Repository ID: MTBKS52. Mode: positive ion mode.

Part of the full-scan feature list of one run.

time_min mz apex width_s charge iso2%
5.15 128.955 5.2e1 33 - -
5.15 393.204 2.5e1 3 - -
5.16 114.976 1.0e1 5 - -
5.17 128.952 4.6e1 4 - -
5.18 130.012 1.5e1 9 - -
5.18 336.187 1.2e1 4 - -
5.18 799.174 3.4e1 5 - -
5.19 169.979 1.5e1 11 - -
5.20 550.247 2.6e1 4 - -
5.20 159.967 1.2e1 6 - -
5.20 143.966 1.0e1 6 - -
5.21 140.992 8.1e0 4 - -
5.22 141.962 3.4e1 11 - -
5.22 154.993 1.8e1 6 - -
5.23 263.978 3.0e1 4 - -
5.23 785.194 2.5e1 3 - -
5.23 105.036 2.1e1 3 - -
5.23 171.999 1.1e1 5 - -
5.24 186.960 3.5e1 6 - -
5.24 550.261 2.4e1 4 - -
5.24 401.163 1.8e1 4 - -
5.24 123.048 1.6e1 3 - -
5.25 100.510 1.5e1 6 - -
5.25 551.245 1.1e1 5 - -
5.26 891.185 5.1e1 2 - -
5.26 158.007 3.2e1 19 - -
5.26 862.201 2.7e1 2 - -
5.28 149.025 1.4e1 4 - -
5.28 110.023 1.2e1 6 - -
5.29 593.049 1.9e1 4 - -
5.29 102.014 1.2e1 6 - -
5.29 525.123 3.7e1 2 1 -
5.29 546.044 1.7e1 4 - -
5.29 354.097 1.6e1 2 - -
5.29 1039.682 1.1e1 2 - -
5.29 330.078 1.1e1 5 - -
5.29 1017.276 1.0e1 3 - -
5.30 587.075 1.2e1 3 - -
5.31 522.255 5.2e1 4 - -
5.31 955.262 4.1e1 3 - -
5.31 1009.182 2.0e1 4 - -
5.31 758.229 1.0e1 5 - -
5.32 1008.165 2.1e1 2 - -
5.33 771.221 9.1e0 5 - -
5.34 515.132 1.2e1 6 - -
5.34 877.204 1.2e1 4 - -
5.36 169.984 1.9e1 12 - -
5.39 141.965 3.8e1 9 - -
5.39 835.262 2.6e1 4 - -
5.39 102.015 9.7e0 4 - -
5.41 130.014 1.3e1 7 - -
5.42 520.234 3.4e1 9 1 -
5.44 110.019 1.8e1 6 - -
5.45 149.029 1.2e1 3 - -
5.45 158.009 2.9e1 6 - -
5.45 112.016 2.4e1 11 - -
5.47 659.195 3.8e1 4 - -
5.48 659.208 4.9e1 4 - -
5.49 130.010 1.5e1 5 - -
5.50 744.216 2.3e1 4 - -
5.50 117.936 1.5e1 8 - -
5.50 102.014 1.4e1 2 - -
5.50 145.930 1.2e1 6 - -
5.50 114.974 1.1e1 10 - -
5.51 169.985 1.5e1 5 - -
5.51 746.202 1.1e1 3 - -
5.52 771.218 3.7e1 4 - -
5.52 143.959 9.1e0 4 - -
5.53 141.961 3.5e1 13 - -
5.53 754.262 2.5e1 4 - -
5.53 671.199 2.3e1 4 - -
5.54 803.245 9.1e0 6 - -
5.55 177.062 9.1e0 3 - -
5.56 159.968 1.4e1 11 - -
5.56 156.970 1.3e1 7 - -
5.57 835.282 2.1e1 4 - -
5.58 158.006 3.1e1 31 - -
5.58 802.248 2.4e1 4 - -
5.58 130.014 1.3e1 6 - -
5.58 100.508 1.1e1 13 - -
5.59 186.962 4.5e1 19 - -
5.59 114.972 1.2e1 4 - -
5.61 110.019 1.8e1 8 - -
5.61 102.015 1.5e1 15 - -
5.61 115.966 1.4e1 7 - -
5.62 139.990 1.1e1 6 - -
5.63 154.998 1.1e1 4 - -
5.64 156.971 1.6e1 6 - -
5.66 719.213 4.5e1 4 - -
5.68 145.931 1.1e1 5 - -
5.71 741.209 2.1e1 4 - -
5.71 169.984 1.6e1 4 - -
5.71 126.958 8.9e0 3 - -
5.72 130.015 1.1e1 5 - -
5.72 241.884 1.0e1 7 - -
5.72 117.965 8.8e0 8 - -
5.73 773.246 1.2e1 3 - -
5.76 771.217 3.5e1 3 - -
5.76 184.989 1.2e1 4 - -
5.77 213.149 2.7e1 3 - -
5.78 143.963 9.1e0 5 - -
5.79 115.967 1.7e1 5 - -
5.80 579.139 1.9e1 4 - -
5.81 130.012 2.0e1 4 - -
5.82 114.971 1.0e1 6 - -
5.83 169.986 1.7e1 6 - -
5.83 219.106 1.3e1 3 - -
5.83 156.968 1.2e1 6 - -
5.83 142.971 8.6e0 4 - -
5.84 172.001 1.3e1 17 - -
5.84 143.967 1.0e1 4 - -
5.86 141.963 4.3e1 7 - -
5.88 145.933 1.0e1 3 - -
5.89 159.969 1.2e1 10 - -
5.89 184.991 9.9e0 5 - -
5.90 121.031 1.4e1 4 - -
5.91 237.968 1.8e1 3 - -
5.94 1279.258 3.7e1 5 - -
5.94 112.963 1.6e1 9 - -
5.94 169.987 1.8e1 3 - -
5.95 156.969 1.7e1 4 - -
5.95 100.509 1.5e1 6 - -
5.96 102.019 1.6e1 4 - -
5.97 687.186 3.0e1 5 - -
5.97 149.955 9.1e0 2 - -
5.98 687.203 2.9e1 4 - -
5.99 741.211 1.4e1 5 - -
6.00 241.890 1.2e1 6 - -
6.01 110.020 2.0e1 23 - -
6.01 130.013 1.6e1 26 - -
6.01 115.971 1.6e1 6 - -
6.01 159.972 1.5e1 7 - -
6.02 117.942 1.3e1 5 - -
6.03 1705.493 1.2e1 3 - -
6.05 700.207 2.1e1 4 - -
6.06 186.963 4.9e1 23 - -
6.06 775.213 3.4e1 4 - -
6.07 145.932 1.5e1 4 - -
6.07 111.522 9.1e0 8 - -
6.08 169.985 1.2e1 7 - -
6.09 659.209 2.8e1 4 - -
6.09 114.970 1.1e1 4 - -
6.11 671.199 1.8e1 4 - -
6.16 142.971 8.6e0 4 - -
6.17 100.507 1.1e1 9 - -
6.19 156.966 1.2e1 5 - -
6.22 139.990 1.4e1 10 - -
6.22 823.354 3.2e1 3 - -
6.22 110.022 2.2e1 7 - -
6.23 659.208 1.0e1 4 - -
6.25 102.016 1.5e1 8 - -
6.25 143.042 1.1e1 4 - -
6.27 186.964 4.1e1 10 - -
6.28 287.060 4.8e1 3 - -
6.28 982.825 8.3e0 4 - -
6.30 689.208 3.6e1 4 - -
6.31 169.979 1.4e1 5 - -
6.31 690.232 1.2e1 3 - -
6.32 430.133 2.3e1 4 - -
6.32 179.145 1.1e1 4 - -
6.33 145.935 1.7e1 5 - -
6.33 161.144 9.1e0 2 - -
6.35 115.967 1.8e1 10 - -
6.35 156.971 1.0e1 4 - -
6.36 478.154 1.8e1 4 - -
6.37 442.270 2.0e1 3 - -
6.37 159.968 1.6e1 5 - -
6.38 139.994 1.6e1 4 - -
6.38 158.007 2.7e1 26 - -
6.41 112.957 1.4e1 6 - -
6.42 111.988 2.5e1 7 - -
6.42 130.011 1.4e1 6 - -
6.44 114.972 1.5e1 6 - -
6.44 186.960 4.7e1 19 - -
6.47 419.104 2.5e1 4 - -
6.48 258.899 9.4e0 5 - -
6.49 158.005 2.5e1 6 - -
6.49 184.983 1.3e1 5 - -
6.49 159.967 1.2e1 7 - -
6.49 110.020 2.7e1 23 - -
6.50 115.970 1.5e1 4 - -
6.52 143.964 1.3e1 9 - -
6.52 258.890 1.2e1 3 - -
6.53 145.933 1.4e1 5 - -
6.53 100.511 1.3e1 7 - -
6.57 186.961 5.1e1 7 - -
6.58 258.896 1.1e1 3 - -
6.60 158.009 3.4e1 9 - -
6.60 111.987 2.7e1 6 - -
6.60 112.963 1.4e1 7 - -
6.62 141.964 3.9e1 17 - -
6.62 208.949 1.1e1 6 - -
6.62 111.518 1.0e1 11 - -
6.64 156.975 1.4e1 4 - -
6.64 111.526 1.0e1 3 - -
6.65 130.014 1.6e1 4 - -
6.65 102.018 1.2e1 5 - -
6.68 117.937 1.3e1 7 - -
6.70 112.964 1.4e1 4 - -
6.71 154.995 1.6e1 10 - -
